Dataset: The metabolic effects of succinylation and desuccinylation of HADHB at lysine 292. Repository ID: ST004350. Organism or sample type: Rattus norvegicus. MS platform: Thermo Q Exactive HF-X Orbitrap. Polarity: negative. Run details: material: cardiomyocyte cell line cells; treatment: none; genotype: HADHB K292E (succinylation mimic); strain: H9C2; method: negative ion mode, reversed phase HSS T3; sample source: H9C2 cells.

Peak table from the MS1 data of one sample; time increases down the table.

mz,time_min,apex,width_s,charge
832.6009,8.79,8.5e5,4,-
218.1030,8.79,6.8e5,13,-
267.2326,8.79,6.7e5,18,-
303.0837,8.79,6.6e5,11,-
314.9456,8.79,6.4e5,12,-
494.2514,8.79,5.6e5,3,-
90.9547,8.79,5.0e5,4,-
545.2687,8.79,4.5e5,5,-
792.5710,8.80,4.8e6,6,1
554.3472,8.80,8.0e5,4,-
496.2676,8.80,6.9e5,7,-
799.5365,8.80,6.3e5,8,-
369.2038,8.80,6.3e5,10,-
144.0291,8.80,4.6e5,11,-
144.9906,8.80,4.6e5,5,-
269.2483,8.82,3.4e6,17,-
183.0040,8.82,2.3e6,33,-
240.9690,8.82,1.5e6,8,-
737.5373,8.82,1.4e6,10,1
461.3678,8.82,1.2e6,5,-
207.9670,8.82,7.6e5,5,-
188.8806,8.82,5.7e5,15,-
295.2281,8.82,5.3e5,5,-
485.6809,8.82,4.5e5,6,-
118.0500,8.83,3.4e6,42,-
194.8765,8.83,8.6e5,5,-
115.0582,8.83,6.9e5,10,-
184.8853,8.84,4.0e6,29,-
164.0710,8.84,2.5e6,20,-
186.8820,8.84,2.4e6,28,-
94.9797,8.84,1.7e6,6,-
323.0274,8.84,8.1e5,17,-
192.8799,8.84,7.8e5,5,-
242.9660,8.84,7.4e5,12,-
230.2172,8.84,7.4e5,14,-
196.8748,8.84,6.4e5,4,-
163.0918,8.84,5.0e5,5,-
346.0539,8.85,1.6e6,25,-
192.9576,8.85,1.4e6,15,-
170.8323,8.85,1.2e6,8,-
172.8299,8.85,1.2e6,7,-
392.1196,8.85,5.8e5,26,-
253.0919,8.85,5.5e5,20,-
122.9743,8.85,4.8e5,5,-
174.8277,8.85,4.7e5,4,-
207.0504,8.85,4.6e5,11,-
162.8382,8.87,5.7e6,44,-
164.8350,8.87,1.8e6,40,-
202.0715,8.87,4.6e5,5,-
137.9856,8.88,6.3e5,10,-
257.8189,8.89,8.1e5,5,-
116.9170,8.89,7.4e5,3,-
215.0121,8.89,6.8e5,8,-
197.8070,8.90,3.3e6,7,-
195.8101,8.90,3.1e6,7,-
154.9273,8.90,2.4e6,35,-
134.8935,8.90,2.4e6,7,-
199.8044,8.90,1.6e6,7,-
168.8353,8.90,1.0e6,7,-
212.9095,8.90,9.6e5,68,-
104.0342,8.90,9.6e5,24,-
174.8861,8.90,8.1e5,7,-
255.8218,8.90,7.5e5,6,-
179.8404,8.90,7.5e5,8,-
274.4723,8.90,6.7e5,10,-
177.8441,8.90,5.7e5,11,-
283.4685,8.90,5.0e5,9,-
94.0285,8.90,5.0e5,8,-
146.9651,8.92,5.4e6,12,-
177.9117,8.92,3.4e6,6,-
294.4796,8.92,3.2e6,17,2
153.8678,8.92,9.9e5,4,-
198.9309,8.92,7.7e5,9,-
141.9351,8.92,6.5e5,4,-
262.9586,8.92,6.2e5,9,-
243.8990,8.92,5.5e5,14,-
156.9435,8.92,5.0e5,5,-
196.8940,8.93,3.4e6,29,-
202.9560,8.93,1.3e6,5,-
221.8524,8.93,9.3e5,8,-
119.9459,8.93,9.1e5,14,-
627.9200,8.93,8.1e5,21,-
203.8852,8.93,6.7e5,14,-
181.9458,8.93,6.4e5,14,-
161.9125,8.93,5.7e5,6,-
115.9196,8.93,5.7e5,10,-
155.8645,8.93,5.1e5,4,-
100.9246,8.93,4.9e5,4,-
118.9258,8.94,5.4e6,22,-
99.9247,8.94,3.3e6,13,-
273.4744,8.94,2.1e6,24,-
216.8532,8.94,1.6e6,4,-
179.9090,8.94,1.3e6,6,-
219.8546,8.94,1.1e6,10,-
136.8908,8.94,8.9e5,8,-
611.9478,8.94,6.3e5,13,-
362.0502,8.94,4.7e5,12,-
282.9659,8.95,3.2e6,22,-
529.9440,8.95,1.2e6,22,-
225.9325,8.95,8.8e5,26,-
506.9175,8.95,7.2e5,21,-
162.0481,8.95,4.8e5,8,-
142.9893,8.95,4.8e5,32,-
201.8884,8.97,7.8e5,23,-
290.9329,8.98,6.4e5,20,-
135.9697,8.98,4.5e5,7,-
261.9613,8.99,2.2e6,24,-
140.9941,8.99,1.7e6,41,-
315.9803,8.99,5.2e5,8,-
524.9289,9.00,2.2e6,29,-
235.9494,9.00,1.1e6,16,-
244.8978,9.00,6.3e5,13,-
563.9490,9.00,6.3e5,23,-
165.0182,9.00,6.2e5,13,-
312.4641,9.00,5.4e5,4,-
159.9642,9.00,4.6e5,21,-
301.4514,9.00,4.5e5,10,-
181.0086,9.02,5.6e6,38,-
211.9048,9.02,1.2e6,17,-
523.9428,9.02,8.4e5,25,-
189.8573,9.03,2.3e6,21,1
289.0091,9.04,1.1e6,28,-
406.9355,9.04,8.3e5,23,-
255.0283,9.04,6.9e5,29,-
313.4571,9.05,1.3e6,18,-
384.8700,9.05,5.4e5,30,-
161.8745,9.05,5.2e5,23,-
187.8598,9.08,3.6e6,22,-
332.8994,9.08,1.1e6,22,-
159.8778,9.08,6.9e5,19,-
218.9589,9.08,6.3e5,19,-
236.8867,9.08,5.8e5,25,-
96.9752,9.09,1.0e6,23,-
116.9365,9.09,9.0e5,6,-
301.9435,9.09,7.2e5,24,-
214.9053,9.09,5.3e5,35,-
310.8345,9.12,9.3e5,28,-
292.9126,9.13,1.2e6,30,-
116.9370,9.15,8.8e5,5,-
382.5499,9.15,5.0e5,10,-
158.8456,9.15,4.5e5,32,-
268.8681,9.17,5.7e5,32,-
327.9345,9.18,6.5e5,24,-
188.8618,9.19,1.0e6,31,-
224.8388,9.19,5.8e5,29,-
191.8545,9.19,4.6e5,20,-
271.9395,9.20,6.7e5,21,-
308.9573,9.22,1.9e6,31,-
214.8789,9.22,1.2e6,8,-
308.8869,9.22,1.1e6,38,-
558.9006,9.22,8.4e5,45,-
96.9751,9.23,1.1e6,27,-
252.4900,9.23,1.0e6,45,-
90.0265,9.24,1.4e6,24,-
222.8418,9.24,7.6e5,31,-
392.4160,9.25,5.5e5,20,-
138.9978,9.27,1.4e6,53,-
283.4538,9.27,9.7e5,32,-
364.9258,9.27,8.8e5,38,-
230.8678,9.27,7.0e5,26,-
309.4577,9.28,4.8e5,16,-
83.0238,9.29,3.8e6,6,-
284.8425,9.32,9.1e5,32,-
116.9371,9.32,6.9e5,9,-
213.0172,9.33,5.4e5,40,-
240.9776,9.35,4.5e5,8,-
96.9756,9.38,9.9e5,20,-
91.0287,9.40,7.0e5,8,-
279.4498,9.40,5.0e5,28,-
106.0397,9.42,3.6e6,10,-
109.0396,9.42,3.3e6,10,-
82.0286,9.42,8.7e5,6,-
107.0238,9.42,7.0e5,7,-
134.0348,9.42,5.7e5,8,-
140.0453,9.42,5.3e5,6,-
148.0503,9.42,4.5e5,14,-
136.0506,9.44,8.4e5,5,-
169.0609,9.44,4.7e5,13,-
96.9791,9.44,4.5e5,11,-
97.0394,9.45,1.2e6,14,-
87.0440,9.56,9.6e5,56,-
240.4842,9.56,5.2e5,38,-
96.9754,9.68,8.7e5,13,-
89.9948,9.73,6.9e5,9,-
83.0238,9.84,4.7e6,5,-
240.9820,9.90,6.2e5,15,-
